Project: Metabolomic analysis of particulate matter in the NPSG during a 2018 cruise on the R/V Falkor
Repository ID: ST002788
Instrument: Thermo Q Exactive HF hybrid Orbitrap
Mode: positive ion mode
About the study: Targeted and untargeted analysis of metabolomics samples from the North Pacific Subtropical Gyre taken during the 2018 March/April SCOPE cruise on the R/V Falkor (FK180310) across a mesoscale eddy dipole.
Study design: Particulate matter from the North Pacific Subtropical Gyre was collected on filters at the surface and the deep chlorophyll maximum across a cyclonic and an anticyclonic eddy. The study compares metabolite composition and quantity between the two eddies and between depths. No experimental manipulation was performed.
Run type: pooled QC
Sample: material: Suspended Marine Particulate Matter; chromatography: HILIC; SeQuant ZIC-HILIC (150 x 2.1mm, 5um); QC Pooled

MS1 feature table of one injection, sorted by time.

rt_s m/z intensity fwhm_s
6 115.051 1.8e5 5
6 163.098 1.7e5 3
6 144.110 6.3e4 3
6 62.025 4.1e4 3
7 93.022 2.4e5 5
7 120.056 1.1e5 6
8 294.874 2.4e5 5
9 169.980 2.5e5 3
9 80.949 2.3e5 10
9 204.913 2.1e5 4
9 164.921 2.1e5 7
9 186.912 2.1e5 5
9 252.917 1.9e5 10
9 182.191 1.8e5 4
9 226.180 1.6e5 10
9 260.186 1.3e5 31
9 104.009 1.2e5 23
9 255.207 1.1e5 7
9 270.885 1.0e5 4
9 60.065 8.5e4 51
9 97.040 6.6e4 66
9 332.901 6.2e4 6
10 102.092 2.4e5 453
10 123.092 1.4e5 479
10 134.071 1.0e5 7
10 138.055 7.6e4 47
10 119.069 7.4e4 8
11 280.264 8.0e4 78
12 313.126 8.6e4 115
12 121.973 7.4e4 33
12 215.164 7.0e4 54
14 334.945 9.1e4 26
14 139.086 6.2e4 100
14 126.092 6.0e4 11
14 136.076 2.3e5 32
14 339.142 7.4e4 119
14 122.060 6.9e4 19
14 179.143 6.5e4 6
14 149.118 6.1e4 7
15 167.143 6.5e4 24
16 108.081 1.8e5 46
16 140.144 6.1e4 12
16 112.084 6.0e4 8
16 381.231 5.4e4 9
17 122.970 7.8e4 105
17 119.090 6.3e4 25
17 84.081 6.1e4 42
17 230.175 6.0e4 8
17 309.168 5.7e4 15
18 103.087 5.5e4 8
20 365.237 6.0e4 19
20 231.123 5.4e4 17
20 147.092 5.4e4 46
20 359.168 5.4e4 10
20 357.968 5.2e4 9
21 294.952 1.9e5 93
21 234.077 1.4e5 211
21 275.149 6.3e4 45
21 464.286 5.3e4 13
21 242.223 5.2e4 10
22 281.137 7.0e4 40
22 357.190 6.7e4 63
22 339.179 5.8e4 44
22 278.212 5.6e4 14
22 315.142 5.4e4 34
22 205.123 5.0e4 9
23 149.133 6.0e4 44
23 229.107 5.6e4 56
23 351.178 5.0e4 11
24 295.190 6.8e4 40
24 266.160 6.2e4 54
24 411.989 5.7e4 7
24 289.165 5.7e4 35
24 290.269 5.2e4 10
24 137.060 5.1e4 16
25 128.071 7.0e4 44
26 335.978 9.4e4 105
26 271.190 7.0e4 41
26 367.173 7.0e4 114
26 96.045 6.3e4 25
26 164.107 5.8e4 18
26 425.215 5.1e4 26
26 135.067 4.7e4 10
27 271.115 1.9e5 351
27 357.153 6.6e4 37
28 117.103 6.2e4 57
28 159.117 5.8e4 38
28 332.171 5.7e4 22
29 153.102 7.2e4 87
29 381.189 6.5e4 49
29 126.092 5.7e4 54
30 175.112 6.2e4 43
30 292.139 5.5e4 20
32 170.089 7.6e4 69
32 167.118 5.0e4 8
34 318.155 6.4e4 12
34 110.097 5.2e4 4
34 96.958 5.0e4 12
34 401.216 4.6e4 9
34 415.194 4.5e4 9
